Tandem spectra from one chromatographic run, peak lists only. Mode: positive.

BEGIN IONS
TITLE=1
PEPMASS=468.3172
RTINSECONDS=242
83.061 56
95.061 47
109.099 81
110.072 999
111.073 57
124.076 87
156.078 390
158.085 49
164.033 61
168.065 58
180.102 628
195.092 42
301.153 90
323.030 61
325.068 39
347.060 69
422.303 412
423.302 144
424.314 59
425.092 48
450.297 41
451.095 43
END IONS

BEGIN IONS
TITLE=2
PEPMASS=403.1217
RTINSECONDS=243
134.024 163
152.035 167
160.039 212
174.055 223
186.055 167
187.061 113
204.066 237
214.050 503
215.055 210
229.061 723
232.062 271
247.071 422
275.083 118
293.091 235
321.088 999
322.090 228
339.098 365
340.104 96
349.080 278
354.085 115
367.092 545
385.104 275
END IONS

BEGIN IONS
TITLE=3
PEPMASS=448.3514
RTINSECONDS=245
100.075 46
121.065 10
128.071 121
140.109 14
147.118 13
161.133 61
255.212 30
273.222 45
412.326 30
413.328 11
428.316 31
430.332 999
431.335 318
432.339 44
END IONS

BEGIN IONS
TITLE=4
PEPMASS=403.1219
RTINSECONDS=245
134.025 169
152.033 172
160.041 133
162.053 115
174.056 110
187.062 97
204.064 190
214.050 525
222.076 97
229.061 576
232.060 347
233.065 96
247.072 359
248.073 167
293.092 180
303.075 113
321.088 999
322.087 119
339.099 407
349.081 411
367.094 588
385.102 136
END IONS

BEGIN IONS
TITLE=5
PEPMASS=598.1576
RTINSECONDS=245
147.114 21
214.048 22
299.139 23
349.092 27
359.070 35
377.075 41
418.142 22
516.113 44
526.103 49
544.112 541
545.116 207
546.115 54
562.057 22
562.125 531
563.125 275
564.127 67
578.106 25
579.151 26
580.136 999
580.202 24
581.136 357
582.142 40
END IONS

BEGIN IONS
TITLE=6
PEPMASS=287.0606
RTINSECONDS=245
84.962 44
107.038 39
117.035 45
131.002 60
135.044 37
139.053 46
145.022 41
146.025 44
153.019 377
161.026 62
170.061 36
198.054 42
231.065 57
241.056 53
252.946 60
254.044 90
269.049 41
273.980 37
287.057 999
END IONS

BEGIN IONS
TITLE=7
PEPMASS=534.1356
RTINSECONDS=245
180.101 48
296.978 52
299.140 51
362.076 51
365.086 51
383.087 53
405.043 47
424.521 48
478.097 62
480.093 225
486.301 110
496.112 70
497.108 58
498.104 999
499.108 287
500.116 119
514.118 79
515.134 55
516.119 449
517.115 191
532.134 67
534.129 179
END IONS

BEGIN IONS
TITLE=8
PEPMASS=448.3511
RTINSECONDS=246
100.077 23
121.101 28
128.071 120
149.135 21
159.115 19
161.132 22
162.136 25
164.030 21
180.101 34
246.087 19
252.058 19
255.211 33
256.214 32
273.223 40
299.136 19
367.087 23
412.321 20
428.308 27
430.332 999
431.337 276
432.338 36
445.310 77
END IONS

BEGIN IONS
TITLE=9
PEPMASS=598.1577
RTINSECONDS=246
142.031 35
151.039 35
162.074 43
359.073 36
375.726 36
397.079 38
446.136 39
447.117 38
457.121 35
499.123 35
516.126 36
544.114 634
545.118 263
546.124 36
562.125 587
563.129 245
564.143 67
580.136 999
581.139 327
582.142 80
586.187 35
595.326 48
END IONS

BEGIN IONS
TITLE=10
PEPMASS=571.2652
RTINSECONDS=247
130.065 195
131.067 57
150.093 24
167.033 20
299.105 191
300.105 34
305.113 38
317.113 999
318.118 166
319.108 32
331.005 20
335.955 20
390.112 20
393.127 20
429.053 22
536.110 39
537.106 42
538.121 22
554.125 50
555.113 26
555.175 21
END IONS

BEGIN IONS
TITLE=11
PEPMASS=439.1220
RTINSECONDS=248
134.024 232
152.035 200
198.054 338
213.064 159
240.063 134
241.061 242
242.082 138
259.076 112
270.076 166
288.082 111
333.090 112
350.092 110
357.087 177
375.097 999
376.100 222
378.079 98
393.108 467
394.111 161
403.091 416
408.093 121
421.104 375
422.108 190
END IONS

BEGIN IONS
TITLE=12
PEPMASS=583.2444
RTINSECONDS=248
124.079 107
180.102 834
181.105 95
201.075 64
244.060 56
281.074 57
286.173 63
303.168 180
304.179 80
305.106 999
306.108 123
343.167 76
364.692 57
367.091 57
386.085 67
441.122 111
442.121 61
443.140 62
464.217 56
496.103 64
550.127 54
564.119 55
END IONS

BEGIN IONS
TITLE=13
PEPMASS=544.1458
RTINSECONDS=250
160.039 37
178.050 19
309.050 36
327.065 15
345.086 24
356.079 26
357.084 12
363.098 32
374.089 23
375.097 12
392.103 25
462.117 18
490.102 346
491.107 114
492.108 18
508.114 999
509.117 316
510.119 67
511.118 18
526.125 967
527.127 301
528.128 70
END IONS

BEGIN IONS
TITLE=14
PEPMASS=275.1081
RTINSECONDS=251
84.960 88
93.057 73
94.064 144
122.059 556
157.079 121
158.096 140
171.070 126
173.106 234
184.076 95
185.070 100
186.082 118
187.094 70
201.066 91
201.103 392
202.086 73
202.106 70
213.101 162
214.074 104
229.097 999
230.102 132
257.093 878
258.094 86
END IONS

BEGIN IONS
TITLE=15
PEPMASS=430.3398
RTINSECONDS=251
100.075 112
107.088 77
109.102 71
124.076 92
125.087 65
128.070 999
140.104 62
152.034 72
156.103 80
161.130 217
162.050 55
180.067 81
255.211 176
273.227 113
305.120 73
339.085 56
363.126 56
374.091 68
377.089 62
380.080 60
412.320 75
415.103 68
END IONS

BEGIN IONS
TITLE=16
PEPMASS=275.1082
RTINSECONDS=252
77.038 107
93.057 65
94.065 229
122.060 608
143.073 83
156.081 70
157.076 66
158.090 99
171.067 65
173.107 219
184.075 65
185.073 69
186.085 186
189.103 70
201.065 164
201.102 553
213.102 186
214.076 152
229.097 998
230.101 140
257.092 999
258.096 170
END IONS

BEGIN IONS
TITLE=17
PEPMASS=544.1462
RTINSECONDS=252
160.039 17
237.079 14
309.056 13
331.084 14
345.083 28
363.098 32
364.083 14
374.087 13
392.097 19
429.930 14
490.104 214
491.104 51
506.094 35
507.103 15
508.113 754
509.116 249
510.118 38
524.114 38
526.007 17
526.125 999
527.126 285
528.131 60
END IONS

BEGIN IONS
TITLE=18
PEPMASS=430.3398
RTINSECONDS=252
81.033 77
93.071 112
99.043 81
100.077 60
110.061 101
128.071 999
129.075 62
159.114 60
161.132 252
166.083 87
173.097 79
255.210 83
263.956 59
273.219 87
290.940 59
310.078 65
323.984 61
327.104 69
364.040 72
398.117 86
402.114 65
414.156 77
END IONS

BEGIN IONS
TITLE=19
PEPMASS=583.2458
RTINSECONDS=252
124.078 89
136.042 28
180.102 999
181.109 67
281.070 29
282.070 25
303.170 291
304.172 129
305.108 273
306.112 61
317.124 27
320.096 32
336.686 29
343.058 39
347.067 28
417.112 40
441.117 25
445.159 30
545.124 29
562.125 27
568.119 29
END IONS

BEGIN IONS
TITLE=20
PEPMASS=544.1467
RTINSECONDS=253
327.057 34
373.076 34
374.091 36
392.106 34
393.110 52
462.110 43
488.088 227
489.088 53
490.104 345
491.100 102
492.107 60
506.098 452
507.105 146
508.112 999
509.120 302
510.117 59
524.110 382
525.115 169
526.123 970
527.130 310
528.124 49
542.117 62
END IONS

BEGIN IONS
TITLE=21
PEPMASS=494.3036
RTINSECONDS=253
130.067 19
154.931 11
164.043 13
180.101 16
203.112 10
301.157 11
314.097 10
341.078 10
368.119 12
377.077 15
388.175 19
391.050 13
396.325 562
397.331 159
398.335 24
414.337 999
415.339 306
416.343 38
417.341 16
419.741 11
479.199 11
480.124 12
END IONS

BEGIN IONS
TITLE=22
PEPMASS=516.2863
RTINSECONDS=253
107.083 37
180.064 41
264.103 44
268.090 45
304.044 40
317.115 41
326.065 48
332.121 37
362.174 43
376.812 38
396.326 999
397.330 333
398.332 59
418.314 45
501.104 38
502.009 41
END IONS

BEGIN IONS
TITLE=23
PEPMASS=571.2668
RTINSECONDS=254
123.068 15
130.066 233
136.040 14
138.091 14
255.214 18
288.113 16
299.103 133
300.107 19
305.112 30
317.113 999
318.117 157
355.091 15
394.313 24
401.127 14
434.166 16
442.187 32
442.223 15
445.200 14
449.185 16
510.295 22
536.115 25
554.116 14
END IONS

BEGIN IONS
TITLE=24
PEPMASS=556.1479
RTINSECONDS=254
123.048 71
137.060 62
176.052 46
180.102 48
197.044 48
204.066 76
349.063 60
366.080 64
378.093 53
502.103 276
503.106 113
520.115 999
521.109 351
522.112 96
538.125 902
539.135 256
540.127 73
END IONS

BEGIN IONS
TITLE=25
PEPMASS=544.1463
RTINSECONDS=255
160.038 101
271.144 57
322.091 69
345.082 76
363.101 76
374.100 61
392.100 75
488.089 193
489.091 123
490.102 258
491.109 87
506.100 515
507.100 190
508.116 864
509.119 256
510.120 74
524.110 334
525.107 113
526.125 999
527.128 390
528.127 87
542.122 211
END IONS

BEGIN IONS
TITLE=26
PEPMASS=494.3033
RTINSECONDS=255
136.075 26
150.029 26
210.111 32
287.061 32
303.166 28
362.085 27
367.096 26
367.131 49
373.215 25
396.327 500
397.334 134
398.346 41
399.978 29
401.060 33
414.336 999
415.339 252
416.340 73
417.076 32
424.280 28
461.109 28
477.126 31
494.297 75
END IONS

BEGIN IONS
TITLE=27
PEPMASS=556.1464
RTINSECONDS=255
123.043 123
166.051 53
167.065 62
178.047 73
320.136 65
367.085 51
427.046 65
463.536 60
473.087 76
499.137 57
502.103 336
503.117 97
504.108 70
520.117 777
521.116 452
522.073 66
522.120 133
538.125 999
539.127 304
540.131 160
END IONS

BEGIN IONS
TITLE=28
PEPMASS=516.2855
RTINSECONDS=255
147.120 217
206.086 222
299.136 179
333.167 189
368.375 168
396.330 999
397.334 523
448.254 154
484.089 482
484.149 230
500.136 246
502.090 482
503.096 154
END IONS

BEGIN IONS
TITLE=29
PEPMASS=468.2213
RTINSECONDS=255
166.090 43
213.046 28
273.120 36
299.139 40
309.129 34
317.141 42
328.122 32
341.110 33
345.145 999
346.148 163
392.185 29
399.087 31
431.085 183
431.264 29
432.089 65
449.097 167
450.092 34
END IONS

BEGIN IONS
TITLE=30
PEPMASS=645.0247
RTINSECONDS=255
111.085 68
209.115 68
263.113 74
303.170 79
363.110 73
391.213 73
420.150 77
438.166 999
439.172 419
448.104 104
492.217 599
493.226 110
494.245 90
549.572 75
600.102 62
603.098 71
624.156 66
625.190 66
642.200 94
643.162 127
643.238 70
645.020 398
END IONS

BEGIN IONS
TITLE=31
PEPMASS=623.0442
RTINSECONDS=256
331.954 74
351.962 84
393.973 155
395.967 56
413.975 118
415.972 157
455.989 201
457.980 83
475.994 208
477.989 317
478.996 61
540.005 999
541.010 150
558.016 344
559.025 56
END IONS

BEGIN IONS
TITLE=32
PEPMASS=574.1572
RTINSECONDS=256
102.056 55
130.063 117
180.105 101
317.113 143
381.063 47
385.083 122
389.083 48
395.091 58
404.096 283
407.089 150
421.100 82
422.119 83
451.101 56
520.114 160
521.120 55
525.120 89
538.125 597
539.123 238
556.137 999
557.136 326
558.146 103
558.192 90
END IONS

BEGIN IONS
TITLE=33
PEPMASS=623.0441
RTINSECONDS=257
289.944 58
329.112 75
330.115 63
331.955 63
333.951 46
351.963 58
353.958 61
393.973 199
395.969 43
413.976 106
415.971 136
455.987 179
457.982 59
475.993 262
477.987 326
495.198 51
540.007 999
541.009 153
558.017 315
END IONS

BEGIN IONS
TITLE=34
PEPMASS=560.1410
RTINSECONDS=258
98.059 31
180.103 32
217.089 31
299.141 31
394.055 56
396.043 34
435.089 31
460.555 36
506.093 319
507.104 93
508.106 42
521.113 97
524.108 999
524.190 36
525.115 376
526.115 62
539.127 91
539.208 36
540.140 64
542.120 859
543.125 249
544.122 86
END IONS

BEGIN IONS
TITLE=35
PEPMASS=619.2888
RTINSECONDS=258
180.102 51
289.944 42
290.929 56
311.102 48
329.113 253
330.116 59
331.958 37
351.958 50
393.972 168
413.981 92
415.974 143
455.987 161
457.981 37
475.995 128
477.988 407
493.999 44
494.191 205
495.181 48
540.007 999
541.011 80
558.017 316
559.016 53
END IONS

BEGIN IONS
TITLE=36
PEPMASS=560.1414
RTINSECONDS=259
154.059 53
175.040 72
177.056 67
181.049 50
202.083 76
224.058 49
235.095 47
299.147 67
301.092 60
379.156 50
394.062 51
464.221 58
493.110 49
506.103 277
523.180 54
524.109 965
525.112 382
533.245 53
540.132 82
542.118 999
543.121 419
544.120 92
END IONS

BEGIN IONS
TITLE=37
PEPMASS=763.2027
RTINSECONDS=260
74.059 129
303.169 182
349.083 182
367.086 161
369.096 154
377.087 227
513.209 131
575.134 302
576.133 163
593.146 999
594.135 315
642.179 165
644.009 225
644.244 135
702.167 236
709.151 204
727.175 422
742.148 135
745.177 774
746.178 412
761.183 202
761.352 231
END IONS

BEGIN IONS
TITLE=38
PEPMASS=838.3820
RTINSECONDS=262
244.101 51
303.170 66
399.113 57
437.171 50
515.122 55
548.197 168
588.200 60
589.205 56
590.217 999
591.221 628
592.222 102
622.033 91
641.263 274
642.265 138
653.277 53
671.262 57
681.492 51
710.190 48
711.188 61
714.290 329
715.300 233
820.351 89
END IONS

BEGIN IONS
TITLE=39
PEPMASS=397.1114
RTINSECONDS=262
152.033 147
160.048 66
185.072 93
214.070 54
234.080 55
240.057 49
241.065 57
242.071 107
289.080 48
305.091 110
318.063 75
331.076 56
333.086 636
334.088 171
348.075 195
351.102 151
352.105 93
361.082 999
362.082 248
366.086 111
379.092 599
380.096 55
END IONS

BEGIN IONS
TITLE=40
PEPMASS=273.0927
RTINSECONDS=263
65.039 180
92.049 579
110.058 124
120.044 213
129.071 145
154.063 222
155.060 122
156.067 412
157.071 183
170.084 194
171.091 739
182.059 144
184.063 613
185.070 178
199.087 999
200.091 170
211.089 134
212.059 267
227.080 679
228.087 124
240.053 219
255.077 803
END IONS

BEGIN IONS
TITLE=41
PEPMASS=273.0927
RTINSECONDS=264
91.055 61
92.049 134
115.054 67
119.050 94
120.045 128
144.086 53
153.019 267
154.070 55
156.067 138
171.089 154
172.075 74
182.056 51
184.065 131
197.069 61
198.080 51
199.086 228
227.081 135
228.088 60
229.049 82
243.067 57
255.073 207
271.060 999
END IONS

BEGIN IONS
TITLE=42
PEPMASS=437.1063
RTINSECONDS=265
130.065 11
204.106 11
212.063 11
253.062 76
281.053 13
317.092 67
328.067 14
331.057 17
335.099 27
345.030 12
357.086 21
358.090 28
375.159 12
377.138 13
401.078 999
402.081 291
403.039 16
403.079 31
406.079 12
419.088 479
420.090 118
421.095 20
END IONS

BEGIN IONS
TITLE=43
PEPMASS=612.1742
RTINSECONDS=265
120.081 28
171.111 26
180.103 145
235.107 54
267.076 27
303.172 69
373.083 34
391.099 41
444.158 59
466.245 29
526.098 51
558.131 491
559.130 187
560.144 47
576.140 432
577.141 180
578.144 53
579.144 27
592.139 31
594.151 999
595.155 414
596.156 79
END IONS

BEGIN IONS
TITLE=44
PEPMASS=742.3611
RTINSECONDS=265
273.155 314
291.170 219
327.103 244
343.168 140
366.077 133
390.892 147
408.195 177
414.096 165
421.150 165
440.188 223
452.181 696
494.190 999
495.202 848
540.277 135
617.261 240
618.271 582
644.014 182
674.231 133
740.323 205
END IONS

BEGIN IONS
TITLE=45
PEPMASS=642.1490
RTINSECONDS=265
198.056 49
242.044 114
260.052 115
330.115 57
331.065 84
348.072 62
349.082 189
350.086 99
351.091 51
359.066 149
365.068 53
367.097 95
377.077 626
378.085 136
379.074 53
395.087 999
396.093 220
561.110 51
588.106 134
602.014 56
624.142 51
639.224 66
END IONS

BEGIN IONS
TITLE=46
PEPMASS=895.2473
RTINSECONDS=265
331.115 68
438.172 80
459.105 63
461.083 63
463.107 53
479.111 681
480.119 125
481.154 55
497.121 999
498.119 207
513.114 117
513.155 283
514.125 64
515.173 55
762.826 78
893.218 59
END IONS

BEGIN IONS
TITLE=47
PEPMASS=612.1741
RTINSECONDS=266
180.103 189
230.037 33
265.092 47
283.107 70
284.112 38
289.151 31
303.169 85
373.082 58
391.088 37
444.157 118
526.105 60
548.144 52
558.129 999
559.132 342
560.131 48
574.121 30
576.140 714
577.143 245
578.151 107
594.151 894
595.153 330
596.152 91
END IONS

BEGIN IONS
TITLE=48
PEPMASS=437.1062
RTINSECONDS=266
105.072 12
237.067 23
241.024 14
241.131 17
253.029 12
253.060 72
281.053 38
283.071 17
283.135 12
301.085 12
317.088 61
319.070 28
329.136 14
357.089 43
358.086 16
399.096 12
401.078 999
402.080 292
403.081 65
404.086 15
419.086 428
420.090 141
END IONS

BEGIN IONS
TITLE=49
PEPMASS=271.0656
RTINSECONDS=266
91.053 127
119.050 476
120.046 373
133.064 141
153.018 999
154.067 179
156.072 430
163.037 103
171.092 284
184.065 193
187.084 112
199.085 249
227.085 112
228.083 117
255.079 229
266.066 100
END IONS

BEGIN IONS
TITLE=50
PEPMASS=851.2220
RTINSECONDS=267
303.170 48
443.097 68
451.113 313
452.119 81
461.101 124
469.125 201
479.108 914
480.111 192
481.107 86
496.894 42
497.119 999
498.120 255
499.124 117
610.233 40
847.198 99
848.215 62
848.285 41
849.220 106
END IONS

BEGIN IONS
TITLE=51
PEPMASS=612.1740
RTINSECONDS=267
124.075 90
177.947 43
180.103 733
181.106 77
283.109 102
303.169 198
373.087 52
391.101 75
424.112 47
470.188 42
526.112 61
532.149 68
558.132 921
559.134 453
560.138 68
576.141 679
577.144 308
592.132 50
593.134 59
594.153 999
595.154 374
596.160 131
END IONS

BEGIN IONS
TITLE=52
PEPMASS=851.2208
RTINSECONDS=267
181.078 34
291.171 54
301.156 47
305.148 44
451.114 114
452.119 44
461.096 270
462.099 53
462.880 38
469.120 144
470.142 55
479.107 692
480.116 178
481.099 38
497.118 999
498.125 438
499.111 34
668.206 37
686.148 35
END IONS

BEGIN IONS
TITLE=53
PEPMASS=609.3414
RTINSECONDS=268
124.076 85
180.102 983
180.137 53
301.154 187
303.168 393
304.171 105
317.166 74
347.161 54
358.181 64
381.092 50
482.140 134
483.153 113
484.250 110
526.104 70
548.143 106
558.131 837
559.138 140
576.139 786
577.142 120
594.151 999
595.153 340
596.151 90
END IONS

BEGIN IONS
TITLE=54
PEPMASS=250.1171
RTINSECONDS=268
84.960 115
107.040 68
134.047 999
135.045 74
142.085 52
150.001 161
152.056 54
165.021 367
165.998 50
167.025 115
182.050 556
183.053 63
END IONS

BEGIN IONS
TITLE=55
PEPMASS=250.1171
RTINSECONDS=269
56.965 51
69.070 41
88.951 45
107.034 131
109.053 73
121.051 49
124.087 84
134.046 999
135.047 41
140.028 57
150.000 88
152.032 44
165.023 264
167.026 92
182.049 522
183.047 50
194.049 63
END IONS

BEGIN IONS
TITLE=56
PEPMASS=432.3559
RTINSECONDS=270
84.080 152
109.100 52
112.076 448
113.080 35
121.099 44
124.110 56
148.076 27
161.132 86
162.136 37
163.112 29
173.132 39
255.213 92
273.226 36
274.228 27
389.080 27
401.070 128
414.338 999
415.341 295
416.349 70
419.100 29
END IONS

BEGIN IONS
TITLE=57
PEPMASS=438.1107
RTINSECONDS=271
58.962 59
207.142 57
253.063 63
259.059 50
302.088 63
329.089 57
377.061 56
401.079 999
402.082 107
403.088 77
407.060 51
419.090 764
420.090 124
END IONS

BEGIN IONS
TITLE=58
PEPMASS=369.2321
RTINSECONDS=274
93.071 48
105.071 51
107.088 46
121.101 46
125.080 46
133.102 103
173.133 71
185.135 58
199.145 270
211.156 55
213.161 220
227.140 48
233.152 75
247.167 51
261.183 79
264.122 55
290.038 55
299.200 61
300.142 52
355.264 999
END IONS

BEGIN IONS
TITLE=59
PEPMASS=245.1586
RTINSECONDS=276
71.049 61
81.069 86
83.084 73
85.028 999
86.031 60
87.027 134
95.085 119
97.103 48
103.040 79
105.070 76
109.101 90
117.068 57
124.086 141
127.018 66
139.113 53
144.102 112
162.113 394
199.159 61
208.177 59
211.057 49
225.020 49
END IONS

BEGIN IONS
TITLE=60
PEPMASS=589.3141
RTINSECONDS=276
180.100 63
299.142 57
343.170 130
346.195 154
347.199 63
348.208 326
390.186 136
392.196 102
393.183 60
403.190 61
405.206 140
406.213 143
419.215 49
421.234 299
422.236 95
462.201 198
463.214 282
464.218 999
465.154 54
465.226 808
466.235 264
467.233 100
END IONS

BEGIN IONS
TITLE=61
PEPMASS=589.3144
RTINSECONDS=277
161.134 39
299.059 43
301.153 49
333.184 65
346.195 99
348.207 168
392.201 98
393.218 70
405.203 69
406.211 114
407.215 77
411.226 63
421.234 158
422.246 43
447.219 81
462.205 111
463.218 53
464.217 999
465.225 641
466.228 203
467.232 51
572.205 40
END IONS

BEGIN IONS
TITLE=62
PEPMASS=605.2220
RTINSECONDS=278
166.087 172
180.099 190
243.114 53
275.103 72
291.170 160
299.140 249
301.156 151
302.155 53
303.132 72
303.170 60
315.049 233
316.052 71
402.652 72
410.124 70
433.102 51
480.129 999
480.212 82
481.131 390
541.996 76
553.096 52
585.323 65
END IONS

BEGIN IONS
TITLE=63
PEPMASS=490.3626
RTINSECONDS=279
109.101 62
121.065 80
128.069 68
145.102 65
147.079 72
156.101 49
159.117 69
161.133 224
165.093 90
178.124 68
255.210 283
256.216 59
273.222 542
274.229 58
275.226 58
383.295 323
384.297 105
412.319 274
413.325 53
430.331 999
431.338 404
472.343 247
END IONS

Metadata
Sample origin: Homo sapiens
MS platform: maXis
Preparation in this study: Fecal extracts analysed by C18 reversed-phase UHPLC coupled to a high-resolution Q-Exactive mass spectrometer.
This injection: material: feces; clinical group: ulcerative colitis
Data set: IBD Severity Part 2 Human Samples
